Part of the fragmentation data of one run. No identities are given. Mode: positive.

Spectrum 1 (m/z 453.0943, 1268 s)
57.0708  3; 60.0816  16; 61.0848  4; 71.0862  3; 73.0290  3; 89.0601  14; 98.0970  3; 111.0437  2;
116.9683  4; 133.0859  4; 163.1328  3; 195.0361  8; 217.0181  42; 237.0834  2; 238.8881  2; 239.1503  3;
259.0649  100; 259.0869  2; 260.0680  2; 282.6933  2; 304.2047  2; 376.1563  2

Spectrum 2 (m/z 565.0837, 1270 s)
116.9682  58; 118.9837  4; 134.9785  2; 152.9882  2; 159.0148  4; 161.0307  2; 184.8565  3; 192.8975  2;
195.0361  100; 196.0399  2; 252.9552  1; 268.9493  6; 284.9445  1; 295.0028  2; 310.9964  6; 329.0072  9;
353.0437  3; 371.0542  63; 372.0576  3

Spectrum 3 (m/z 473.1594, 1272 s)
116.9683  73; 134.9786  6; 152.9889  3; 195.0362  100; 196.0395  3; 237.0829  83; 238.0863  4; 413.2664  2

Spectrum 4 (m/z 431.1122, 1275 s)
116.9682  91; 134.9787  5; 152.9891  3; 195.0362  100; 196.0402  1; 237.0829  72; 238.0861  3

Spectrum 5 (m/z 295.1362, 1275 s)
59.0612  7; 81.0709  1; 90.9772  5; 92.0187  1; 92.0238  2; 116.9682  75; 134.9789  4; 152.9894  3;
158.9637  2; 195.0361  100; 196.0397  4; 237.0828  68; 237.1071  2; 238.0865  2; 277.2152  2

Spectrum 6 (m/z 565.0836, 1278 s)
89.0600  2; 116.9682  65; 118.9840  4; 134.9787  3; 152.9890  2; 159.0146  3; 161.0303  2; 184.8562  3;
192.8974  2; 195.0361  100; 196.0395  2; 268.9490  6; 310.9964  5; 329.0070  10; 353.0428  3; 371.0544  90;
372.0565  5

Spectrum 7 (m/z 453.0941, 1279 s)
50.0473  1; 57.0707  1; 60.0816  10; 66.9433  1; 89.0603  7; 101.0956  1; 116.9688  3; 155.0697  3;
195.0363  6; 217.0178  37; 237.0842  2; 256.7675  1; 259.0646  100; 260.0667  2

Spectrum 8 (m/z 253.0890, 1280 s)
59.0612  100; 90.9167  2; 92.0188  1; 92.0249  1; 98.9850  1; 108.9269  70; 116.9682  42; 126.9372  12;
132.9631  20; 134.9790  2; 150.9564  2; 150.9735  4; 168.9840  58; 193.0036  2; 193.0214  2; 195.0363  43;
211.0311  7

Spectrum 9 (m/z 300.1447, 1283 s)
89.0602  1; 93.0577  3; 106.0654  23; 133.0865  1; 259.0648  13; 260.0667  1; 282.1335  3; 283.1747  1;
300.1443  100

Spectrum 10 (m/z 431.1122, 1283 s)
90.9771  7; 116.9683  73; 134.9785  5; 152.9889  3; 158.9638  4; 194.0520  2; 195.0362  100; 226.9513  7;
237.0829  95; 238.0864  3

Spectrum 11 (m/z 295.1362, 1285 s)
59.0610  3; 68.9787  3; 70.9148  2; 90.9772  30; 92.0226  6; 102.0049  3; 116.9682  73; 134.9788  4;
158.9645  4; 195.0362  100; 237.0826  62

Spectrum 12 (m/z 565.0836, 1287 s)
89.0603  6; 116.9682  62; 118.9840  4; 133.0862  2; 134.9788  3; 152.9888  2; 159.0149  3; 161.0304  1;
184.8558  4; 192.8973  2; 195.0361  100; 196.0387  3; 268.9499  7; 310.9968  6; 329.0071  9; 353.0438  3;
371.0543  62; 372.0582  4; 547.3335  1

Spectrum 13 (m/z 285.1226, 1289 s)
62.9825  100; 90.9771  5; 116.9680  81; 142.0969  6; 146.8241  6; 150.9557  25; 193.0031  30; 198.9570  10;
262.7497  5; 285.1228  13

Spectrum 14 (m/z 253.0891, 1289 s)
59.0612  100; 60.0564  3; 90.9166  2; 92.0193  1; 98.9849  2; 108.9269  44; 116.9683  42; 126.9372  8;
132.9630  9; 134.9794  2; 150.9565  2; 150.9737  2; 168.9840  36; 193.0033  2; 195.0362  48; 211.0310  6

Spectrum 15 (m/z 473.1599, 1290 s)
59.0612  8; 108.9643  3; 116.9681  80; 134.9784  5; 152.9898  4; 158.1280  3; 195.0360  100; 208.7735  4;
237.0827  66; 339.0306  4; 413.2651  35

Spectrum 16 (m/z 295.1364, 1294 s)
59.0612  7; 69.0703  6; 82.9454  6; 86.9795  5; 90.9772  34; 116.9684  70; 158.9637  7; 195.0361  100;
211.8804  6; 236.1966  6; 237.0827  53; 277.2164  9

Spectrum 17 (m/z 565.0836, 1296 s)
89.0603  9; 116.9682  52; 118.9839  4; 133.0862  4; 134.9785  2; 159.0149  4; 161.0312  1; 184.8557  3;
192.8975  3; 195.0361  100; 196.0396  2; 252.9553  1; 268.9489  7; 310.9970  7; 329.0074  12; 353.0422  3;
371.0543  70; 372.0569  4; 547.3315  2

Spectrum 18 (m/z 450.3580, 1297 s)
59.0612  29; 60.0816  100; 71.0864  3; 97.0495  3; 149.0230  36; 150.0265  7

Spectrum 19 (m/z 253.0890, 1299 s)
59.0612  100; 90.9166  1; 92.0225  2; 108.9269  32; 116.9682  44; 126.9371  6; 132.9630  11; 134.9790  2;
150.9564  3; 168.9840  23; 195.0362  44; 211.0315  3

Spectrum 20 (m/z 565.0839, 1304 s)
89.0602  12; 92.0210  3; 116.9683  59; 118.9838  4; 133.0862  4; 134.9790  2; 159.0151  3; 161.0306  3;
177.1123  1; 184.8560  3; 192.8977  1; 195.0362  100; 196.0397  3; 268.9498  7; 295.0020  2; 310.9980  6;
329.0076  10; 353.0439  3; 371.0542  67; 372.0575  3; 547.3324  4

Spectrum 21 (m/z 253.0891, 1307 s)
59.0612  100; 108.9269  24; 116.9683  40; 126.9374  4; 132.9630  7; 134.9791  2; 150.9560  1; 150.9745  2;
168.9841  17; 193.0036  3; 195.0362  47; 211.0319  3

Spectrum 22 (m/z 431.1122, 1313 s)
60.0814  2; 85.0651  2; 92.0226  5; 116.9683  100; 134.9784  13; 152.9893  3; 174.0202  2; 195.0362  90;
237.0830  84; 350.3506  2

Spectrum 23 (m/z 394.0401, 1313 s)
57.0708  3; 71.0862  4; 103.0436  1; 114.9134  2; 149.0231  24; 150.0266  27; 151.0280  16; 195.0360  2;
199.0274  2; 217.0180  100; 218.0216  14; 272.8889  2; 306.9279  3; 324.9373  11; 325.9408  2; 350.9921  2;
376.2594  15; 394.0397  25

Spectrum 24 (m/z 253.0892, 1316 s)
59.0612  100; 92.0207  2; 98.9848  1; 108.9269  23; 116.9683  48; 126.9372  3; 132.9631  6; 150.9556  3;
150.9735  1; 152.9898  1; 168.9841  15; 195.0362  43; 211.0311  1

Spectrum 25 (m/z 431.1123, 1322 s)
60.0816  4; 85.0651  6; 90.9771  5; 94.0890  3; 100.9431  4; 116.9683  96; 152.9901  5; 171.1432  3;
195.0361  100; 237.0824  83

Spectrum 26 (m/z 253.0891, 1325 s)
59.0612  100; 92.0223  1; 98.9844  1; 108.9268  25; 116.9682  41; 126.9370  4; 132.9630  7; 134.9785  1;
150.9561  1; 168.9840  16; 193.0034  1; 195.0362  44

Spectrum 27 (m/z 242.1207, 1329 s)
58.0659  2; 92.0223  2; 98.9410  2; 98.9760  31; 102.0067  1; 106.0654  25; 116.9861  20; 117.0216  2;
134.9966  3; 135.0328  4; 140.0017  8; 158.0125  10; 177.0430  2; 181.0267  3; 218.8309  2; 237.7367  2;
242.1204  100

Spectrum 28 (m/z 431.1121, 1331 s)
116.9683  100; 134.9782  9; 195.0361  94; 208.1167  5; 233.2857  6; 237.0827  83

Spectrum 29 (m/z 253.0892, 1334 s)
59.0612  100; 92.0209  4; 98.9846  4; 108.9269  23; 116.9683  39; 117.9724  1; 126.9372  4; 132.9632  8;
134.9798  1; 168.9840  17; 193.0032  2; 195.0361  49; 211.0316  1

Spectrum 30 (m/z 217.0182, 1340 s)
80.9484  16; 86.0970  14; 98.0970  29; 128.1071  13; 130.0325  31; 155.0703  12; 156.1378  8; 157.0266  13;
170.1177  13; 173.0817  9; 217.0183  100

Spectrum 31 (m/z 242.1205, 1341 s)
56.9656  2; 58.0661  2; 64.9125  2; 68.9496  2; 92.0206  7; 98.9758  40; 106.0655  31; 113.9661  2;
116.9861  22; 117.0222  4; 134.9964  8; 135.0327  3; 140.0020  3; 155.8249  2; 158.0121  8; 158.0492  3;
177.0430  2; 214.0885  2; 233.0582  2; 242.1203  100

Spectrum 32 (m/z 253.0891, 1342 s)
59.0612  100; 63.0943  1; 92.0230  4; 98.9846  4; 108.9268  26; 116.9683  44; 126.9370  5; 132.9630  7;
134.9785  1; 150.9555  2; 168.9839  17; 195.0362  48; 210.1449  1

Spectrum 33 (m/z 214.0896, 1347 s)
63.8841  2; 70.0659  4; 77.0535  2; 83.0862  2; 88.0762  80; 92.0198  6; 106.0654  15; 114.0550  3;
186.0576  4; 214.0889  100

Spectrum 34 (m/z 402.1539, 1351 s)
69.0452  3; 70.0532  16; 83.0609  10; 105.0703  5; 108.0813  4; 118.0660  3; 120.0814  4; 135.0560  3;
173.0206  6; 188.0701  3; 198.0523  4; 200.0684  6; 212.0685  14; 216.0625  4; 241.0948  17; 257.0903  3;
267.0735  4; 331.1292  6; 359.1341  4; 374.1469  100; 375.1504  5; 402.1542  20

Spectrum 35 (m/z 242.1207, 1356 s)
62.9142  2; 96.8644  2; 98.9758  31; 106.0655  39; 116.9860  19; 134.9964  7; 135.0329  2; 140.0013  4;
158.0124  10; 224.0718  2; 236.1398  2; 242.1204  100

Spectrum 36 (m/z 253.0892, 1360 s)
59.0612  100; 92.0234  1; 98.9846  2; 108.9269  27; 116.9682  38; 126.9371  5; 132.9629  7; 150.9562  1;
168.9840  15; 193.0035  1; 195.0361  43; 211.0320  2

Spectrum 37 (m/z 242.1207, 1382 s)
59.9626  2; 92.0194  2; 93.0579  2; 98.9759  39; 106.0655  27; 116.9860  18; 134.9963  7; 140.0017  7;
158.0125  7; 161.9703  1; 196.0794  4; 198.0964  2; 211.0701  2; 214.0889  4; 242.1204  100

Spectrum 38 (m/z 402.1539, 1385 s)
70.0531  17; 79.9335  4; 83.0608  15; 89.0603  4; 133.0851  4; 173.0208  6; 188.0692  4; 212.0672  7;
214.0859  3; 229.0931  4; 241.0947  23; 257.0896  5; 262.0854  4; 267.0744  4; 331.1311  4; 374.1472  100;
375.1482  4; 402.1526  21

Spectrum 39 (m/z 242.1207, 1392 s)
56.9654  1; 98.9759  30; 106.0656  21; 116.9862  13; 117.0223  2; 132.0553  1; 134.9964  3; 135.0333  2;
140.0018  6; 158.0122  7; 158.0244  1; 158.0490  2; 181.0267  3; 196.0774  3; 203.1093  2; 214.0257  1;
214.0877  2; 242.1203  100

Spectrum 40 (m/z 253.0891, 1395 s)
59.0612  100; 98.9846  2; 108.9268  23; 116.9682  47; 126.9373  3; 132.9630  7; 150.9556  4; 168.9839  16;
193.0029  3; 195.0360  43; 211.0307  2

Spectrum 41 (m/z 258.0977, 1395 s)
106.0656  12; 108.8760  2; 217.0178  100; 218.0225  3; 258.0967  76

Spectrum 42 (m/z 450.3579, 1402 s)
59.0612  65; 60.0816  100; 111.8508  7; 149.0235  44; 150.0281  8; 202.8657  7; 239.7856  9; 285.0706  7;
387.6925  8

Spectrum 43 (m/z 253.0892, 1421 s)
59.0612  100; 91.9966  1; 93.0705  1; 98.9842  1; 108.9269  24; 116.9682  47; 126.9370  2; 132.9629  8;
150.9557  3; 150.9733  1; 168.9841  18; 193.0027  2; 195.0361  50; 211.0313  1

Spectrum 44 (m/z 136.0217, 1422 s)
91.0548  1; 94.0656  6; 107.0486  1; 136.0217  100

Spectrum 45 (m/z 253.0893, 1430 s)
59.0612  100; 95.0862  1; 98.9846  2; 108.9269  26; 116.9683  50; 126.9372  4; 132.9633  9; 150.9562  2;
150.9737  2; 152.9897  1; 168.9841  15; 193.0028  2; 195.0362  44; 211.0311  2

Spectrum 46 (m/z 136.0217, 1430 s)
94.0655  6; 130.1546  1; 136.0216  100

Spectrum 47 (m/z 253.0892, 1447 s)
59.0612  100; 60.0643  1; 98.9848  2; 108.9269  24; 116.9682  43; 126.9370  5; 132.9630  8; 134.9796  1;
150.9560  2; 168.9839  20; 193.0201  1; 195.0361  50; 196.0400  1; 211.0318  1

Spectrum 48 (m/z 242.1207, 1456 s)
58.0656  1; 98.9760  19; 106.0657  33; 116.9858  9; 140.0019  2; 141.0061  2; 158.0130  3; 196.0797  3;
214.0890  2; 242.1203  100

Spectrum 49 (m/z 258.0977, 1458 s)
59.0480  2; 75.0189  2; 106.0657  12; 216.9970  4; 217.0180  100; 258.0972  73

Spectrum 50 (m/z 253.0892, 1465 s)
59.0612  100; 92.0197  3; 92.0251  2; 98.9849  3; 108.9269  26; 116.9683  47; 126.9370  3; 132.9630  8;
150.9555  4; 168.9839  13; 193.0037  1; 195.0362  44; 211.0317  1

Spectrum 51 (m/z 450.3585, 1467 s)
59.0612  48; 60.0815  100; 80.9482  7; 120.1221  7; 149.0234  14; 447.2147  6

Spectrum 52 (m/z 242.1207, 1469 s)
56.9656  2; 58.0659  3; 63.9224  2; 74.9531  2; 96.0262  2; 98.9758  19; 106.0656  31; 116.9860  12;
134.9964  2; 153.9697  2; 158.0130  2; 196.0788  2; 210.2552  2; 242.1205  100

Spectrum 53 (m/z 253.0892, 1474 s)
59.0612  100; 92.0238  3; 98.9847  2; 108.9269  25; 116.9682  46; 126.9371  5; 132.9630  9; 168.9838  16;
193.0028  1; 195.0361  43; 211.0324  1

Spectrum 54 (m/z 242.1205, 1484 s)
68.0255  2; 92.0208  4; 98.9758  20; 103.9458  2; 106.0656  29; 109.1010  2; 116.9860  10; 121.1005  2;
134.9966  3; 140.0017  3; 158.0125  3; 162.0636  2; 181.0264  2; 196.0790  2; 242.1203  100

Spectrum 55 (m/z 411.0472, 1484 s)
59.0612  48; 67.0182  4; 92.0219  18; 101.0058  4; 217.0179  100; 228.1465  4; 248.3005  4; 283.2931  5;
336.0465  5; 353.1724  5; 355.7319  6

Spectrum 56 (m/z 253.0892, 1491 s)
59.0612  100; 92.0202  2; 98.9844  2; 108.9269  24; 116.9683  42; 126.9373  5; 132.9631  7; 150.9550  1;
150.9736  1; 152.9888  1; 168.9841  14; 193.0026  3; 195.0362  47; 211.0320  3

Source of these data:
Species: Homo sapiens
Instrument: Q-Exactive MS
Study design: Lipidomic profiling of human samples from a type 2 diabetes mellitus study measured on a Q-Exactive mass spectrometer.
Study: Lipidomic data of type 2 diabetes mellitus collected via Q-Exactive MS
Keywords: metabolomics
MassIVE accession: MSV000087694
